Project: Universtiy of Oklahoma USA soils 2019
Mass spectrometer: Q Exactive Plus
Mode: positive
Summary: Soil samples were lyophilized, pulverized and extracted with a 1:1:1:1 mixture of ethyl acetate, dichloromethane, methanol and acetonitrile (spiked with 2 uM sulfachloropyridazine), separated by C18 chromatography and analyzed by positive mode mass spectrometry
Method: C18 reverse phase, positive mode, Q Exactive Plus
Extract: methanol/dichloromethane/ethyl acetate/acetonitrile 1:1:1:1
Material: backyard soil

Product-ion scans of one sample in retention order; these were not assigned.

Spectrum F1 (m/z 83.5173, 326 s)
Very strong (above 60% of base peak): 56.0501
Strong (25-60%): 55.0551 / 71.5658 / 71.5690
Medium (5-25%): 77.2387

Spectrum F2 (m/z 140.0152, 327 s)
Very strong (above 60% of base peak): 74.0970
Strong (25-60%): 56.9655
Medium (5-25%): 116.9721 / 114.0891
Weak (below 5%): 94.0655 / 112.0396 / 116.9649 / 97.9914 / 53.0549

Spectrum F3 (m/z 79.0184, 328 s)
Very strong (above 60% of base peak): 79.0216
Strong (25-60%): 63.9984
Medium (5-25%): 61.0113
Weak (below 5%): 65.2769

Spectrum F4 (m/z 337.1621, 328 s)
Very strong (above 60% of base peak): 337.1618
Medium (5-25%): 313.9106 / 290.8960 / 308.9063
Weak (below 5%): 263.7189 / 302.9112 / 129.8839

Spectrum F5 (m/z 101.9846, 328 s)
Very strong (above 60% of base peak): 56.9655
Strong (25-60%): 79.0184 / 88.0236
Medium (5-25%): 70.0130

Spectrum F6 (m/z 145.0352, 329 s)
Very strong (above 60% of base peak): 122.0193
Medium (5-25%): 145.0351 / 97.0079 / 121.9662 / 78.9975
Weak (below 5%): 60.9871 / 104.0088 / 62.9297 / 140.0298 / 84.9603 / 120.0238 / 103.9559 / 80.9933 / 99.0035

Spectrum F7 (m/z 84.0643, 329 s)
Very strong (above 60% of base peak): 56.0502
Weak (below 5%): 67.0548

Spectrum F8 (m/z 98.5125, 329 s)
Very strong (above 60% of base peak): 56.9655
Weak (below 5%): 70.0657 / 57.0456 / 71.0029 / 71.0497 / 56.0502

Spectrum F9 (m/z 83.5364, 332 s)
Very strong (above 60% of base peak): 56.0502
Strong (25-60%): 71.4647
Medium (5-25%): 77.7436

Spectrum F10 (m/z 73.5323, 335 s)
Very strong (above 60% of base peak): 56.0502
Strong (25-60%): 57.0342
Medium (5-25%): 57.0706 / 71.1913 / 71.1878 / 50.8102 / 53.9415

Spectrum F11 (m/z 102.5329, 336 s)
Very strong (above 60% of base peak): 56.9655
Strong (25-60%): 79.0184
Medium (5-25%): 88.0235 / 70.0134

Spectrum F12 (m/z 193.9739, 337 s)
Very strong (above 60% of base peak): 135.0440
Strong (25-60%): 58.0658
Medium (5-25%): 107.0494
Weak (below 5%): 152.9469 / 170.9577 / 176.0705

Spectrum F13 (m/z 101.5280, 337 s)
Very strong (above 60% of base peak): 56.9655
Strong (25-60%): 79.0183
Medium (5-25%): 70.0131 / 88.0235
Weak (below 5%): 59.0610 / 97.9916 / 61.0078

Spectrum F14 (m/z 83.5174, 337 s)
Very strong (above 60% of base peak): 56.0502
Medium (5-25%): 71.8818 / 68.0793

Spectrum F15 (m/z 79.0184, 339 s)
Very strong (above 60% of base peak): 79.0218
Strong (25-60%): 63.9983
Medium (5-25%): 61.0113 / 72.1269
Weak (below 5%): 54.2527 / 67.3360

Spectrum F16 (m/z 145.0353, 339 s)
Very strong (above 60% of base peak): 122.0193
Medium (5-25%): 145.0351 / 97.0079 / 121.9662 / 78.9976
Weak (below 5%): 104.0088 / 60.9871 / 62.9297 / 84.9602 / 140.0297 / 120.0237 / 103.9557 / 99.0035

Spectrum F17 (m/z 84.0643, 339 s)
Very strong (above 60% of base peak): 56.0502
Weak (below 5%): 67.0548

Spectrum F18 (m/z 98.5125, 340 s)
Very strong (above 60% of base peak): 56.9655
Weak (below 5%): 70.0656 / 57.0454 / 71.0031

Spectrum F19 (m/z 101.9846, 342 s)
Very strong (above 60% of base peak): 56.9655
Strong (25-60%): 79.0184 / 88.0235
Medium (5-25%): 70.0131
Weak (below 5%): 61.0079

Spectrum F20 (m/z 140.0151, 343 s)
Very strong (above 60% of base peak): 74.0969
Strong (25-60%): 56.9655
Medium (5-25%): 116.9719 / 57.9355
Weak (below 5%): 114.0894 / 122.0604 / 85.0396 / 75.8858 / 84.0809 / 50.0269

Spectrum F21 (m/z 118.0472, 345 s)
Very strong (above 60% of base peak): 72.0813
Strong (25-60%): 59.0736 / 58.0658
Medium (5-25%): 55.0549

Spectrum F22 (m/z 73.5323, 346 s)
Very strong (above 60% of base peak): 56.0502
Strong (25-60%): 57.0342
Medium (5-25%): 57.0705 / 71.1904 / 61.3121 / 61.8886 / 71.1873 / 53.2462
Weak (below 5%): 56.7315 / 54.7160

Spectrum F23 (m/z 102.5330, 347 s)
Very strong (above 60% of base peak): 56.9655
Strong (25-60%): 79.0184
Medium (5-25%): 88.0234 / 70.0131
Weak (below 5%): 97.9905 / 86.0946 / 91.0886

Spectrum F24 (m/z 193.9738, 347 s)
Very strong (above 60% of base peak): 135.0440
Medium (5-25%): 58.0658 / 107.0493
Weak (below 5%): 176.0702 / 170.9574 / 152.9469 / 56.9655

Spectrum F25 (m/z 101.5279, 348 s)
Very strong (above 60% of base peak): 56.9655
Strong (25-60%): 79.0183
Medium (5-25%): 70.0131 / 88.0235
Weak (below 5%): 59.0610 / 61.0078 / 97.9916

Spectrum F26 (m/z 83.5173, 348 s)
Very strong (above 60% of base peak): 56.0502
Strong (25-60%): 71.5662
Medium (5-25%): 65.9516 / 61.4321

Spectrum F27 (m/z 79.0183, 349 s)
Very strong (above 60% of base peak): 79.0217
Strong (25-60%): 63.9983
Medium (5-25%): 61.0113 / 72.1246
Weak (below 5%): 62.0190 / 52.8621 / 64.9162

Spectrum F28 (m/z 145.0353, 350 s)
Very strong (above 60% of base peak): 122.0193
Medium (5-25%): 145.0351 / 97.0079 / 121.9662 / 78.9975
Weak (below 5%): 62.9297 / 104.0088 / 60.9871 / 140.0296 / 84.9601 / 120.0236 / 103.9557 / 99.0037

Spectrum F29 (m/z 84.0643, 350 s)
Very strong (above 60% of base peak): 56.0502

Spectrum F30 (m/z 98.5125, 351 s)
Very strong (above 60% of base peak): 56.9655
Medium (5-25%): 70.0657
Weak (below 5%): 57.0455 / 71.0030 / 55.0550

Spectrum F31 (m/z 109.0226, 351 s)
Very strong (above 60% of base peak): 86.0068
Medium (5-25%): 67.0548 / 56.9655 / 98.0138 / 95.0119 / 77.0016
Weak (below 5%): 109.0226 / 68.0500 / 81.0702 / 74.9981

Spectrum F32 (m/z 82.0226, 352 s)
Very strong (above 60% of base peak): 56.9655
Medium (5-25%): 67.5105 / 71.4724 / 79.0182 / 76.5160
Weak (below 5%): 58.5053

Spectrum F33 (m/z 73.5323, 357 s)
Very strong (above 60% of base peak): 56.0502
Strong (25-60%): 57.0342
Medium (5-25%): 57.0707 / 55.0548

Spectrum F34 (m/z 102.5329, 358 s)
Very strong (above 60% of base peak): 56.9655
Strong (25-60%): 79.0184
Medium (5-25%): 88.0236 / 70.0130
Weak (below 5%): 72.9141 / 72.9632

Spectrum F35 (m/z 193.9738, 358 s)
Very strong (above 60% of base peak): 135.0439
Strong (25-60%): 58.0658
Medium (5-25%): 107.0493
Weak (below 5%): 176.0705 / 152.9467 / 170.9571 / 59.0736 / 120.0809

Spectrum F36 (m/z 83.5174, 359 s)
Very strong (above 60% of base peak): 56.0501 / 70.4309
Medium (5-25%): 70.4275 / 52.4765

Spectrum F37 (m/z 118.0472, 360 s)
Very strong (above 60% of base peak): 72.0813
Strong (25-60%): 59.0736 / 58.0658
Medium (5-25%): 55.0550

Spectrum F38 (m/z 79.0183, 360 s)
Very strong (above 60% of base peak): 79.0217
Strong (25-60%): 63.9983
Medium (5-25%): 61.0113 / 71.0598
Weak (below 5%): 53.5283

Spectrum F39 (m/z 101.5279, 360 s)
Very strong (above 60% of base peak): 56.9655
Strong (25-60%): 79.0183
Medium (5-25%): 70.0131 / 88.0235
Weak (below 5%): 59.0610 / 97.9917 / 61.0078

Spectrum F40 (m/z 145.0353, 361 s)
Very strong (above 60% of base peak): 122.0193
Medium (5-25%): 145.0351 / 121.9662 / 97.0079 / 78.9975 / 62.9297
Weak (below 5%): 60.9871 / 104.0088 / 84.9602 / 140.0298 / 120.0238 / 99.0035 / 103.9559

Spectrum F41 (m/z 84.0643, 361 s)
Very strong (above 60% of base peak): 56.0502

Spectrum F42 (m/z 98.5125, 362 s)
Very strong (above 60% of base peak): 56.9655
Weak (below 5%): 70.0658 / 57.0453 / 56.0504 / 71.0031 / 81.0703

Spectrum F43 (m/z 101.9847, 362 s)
Very strong (above 60% of base peak): 56.9655
Strong (25-60%): 79.0184
Medium (5-25%): 88.0235 / 70.0131
Weak (below 5%): 97.0288

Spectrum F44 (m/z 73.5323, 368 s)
Very strong (above 60% of base peak): 56.0502
Strong (25-60%): 57.0341
Medium (5-25%): 57.0706 / 56.0583 / 71.5237 / 58.0614

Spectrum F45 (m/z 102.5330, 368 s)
Very strong (above 60% of base peak): 56.9655
Strong (25-60%): 79.0184
Medium (5-25%): 88.0237 / 70.0130
Weak (below 5%): 91.9289

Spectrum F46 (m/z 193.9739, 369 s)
Very strong (above 60% of base peak): 135.0440
Strong (25-60%): 58.0658
Medium (5-25%): 107.0494
Weak (below 5%): 176.0703 / 170.9575 / 152.9469

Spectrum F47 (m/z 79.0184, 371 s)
Very strong (above 60% of base peak): 79.0217
Strong (25-60%): 63.9984
Medium (5-25%): 61.0113 / 71.0589
Weak (below 5%): 58.9644

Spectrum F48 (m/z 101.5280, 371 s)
Very strong (above 60% of base peak): 56.9655
Strong (25-60%): 79.0183
Medium (5-25%): 88.0235 / 70.0131
Weak (below 5%): 59.0610 / 61.0077 / 97.9916

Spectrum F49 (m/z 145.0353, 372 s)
Very strong (above 60% of base peak): 122.0193
Medium (5-25%): 145.0352 / 121.9663 / 97.0080 / 62.9297 / 78.9976
Weak (below 5%): 60.9871 / 104.0087 / 140.0301 / 84.9601 / 120.0235 / 103.9560 / 99.0036

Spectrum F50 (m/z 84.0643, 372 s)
Very strong (above 60% of base peak): 56.0502
Medium (5-25%): 70.9544
Weak (below 5%): 57.0707 / 67.0549

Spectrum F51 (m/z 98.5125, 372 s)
Very strong (above 60% of base peak): 56.9655
Weak (below 5%): 70.0656 / 57.0453 / 71.0021 / 81.0704 / 56.0501 / 81.0453

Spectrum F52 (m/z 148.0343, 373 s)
Very strong (above 60% of base peak): 124.0149 / 125.0182
Medium (5-25%): 105.0702 / 54.0080 / 143.0302

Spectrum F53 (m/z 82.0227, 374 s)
Very strong (above 60% of base peak): 56.9655
Medium (5-25%): 71.4723 / 67.5103 / 76.5158 / 58.5054 / 65.4882 / 71.6395

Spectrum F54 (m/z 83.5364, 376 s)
Very strong (above 60% of base peak): 56.0503
Medium (5-25%): 80.5409 / 67.9860 / 52.1326 / 55.4997 / 69.4725 / 63.6038

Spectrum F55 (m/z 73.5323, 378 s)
Very strong (above 60% of base peak): 56.0502
Medium (5-25%): 57.0342 / 56.0583 / 57.0706 / 71.0899

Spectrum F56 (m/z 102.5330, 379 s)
Very strong (above 60% of base peak): 56.9655
Strong (25-60%): 79.0184
Medium (5-25%): 88.0236 / 70.0131
Weak (below 5%): 91.0281

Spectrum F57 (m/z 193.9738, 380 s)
Very strong (above 60% of base peak): 135.0440
Strong (25-60%): 58.0658
Medium (5-25%): 107.0493
Weak (below 5%): 170.9573 / 152.9468 / 59.0736 / 176.0707

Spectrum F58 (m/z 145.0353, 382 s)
Very strong (above 60% of base peak): 122.0193
Medium (5-25%): 121.9662 / 145.0350 / 97.0079 / 62.9297
Weak (below 5%): 78.9975 / 60.9871 / 84.9601 / 103.9558 / 140.0299 / 104.0087 / 120.0239 / 99.0035

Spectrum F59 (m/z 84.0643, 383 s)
Very strong (above 60% of base peak): 56.0502
Weak (below 5%): 67.0548

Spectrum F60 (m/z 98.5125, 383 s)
Very strong (above 60% of base peak): 56.9655
Weak (below 5%): 70.0657 / 57.0454 / 70.9997 / 71.0034
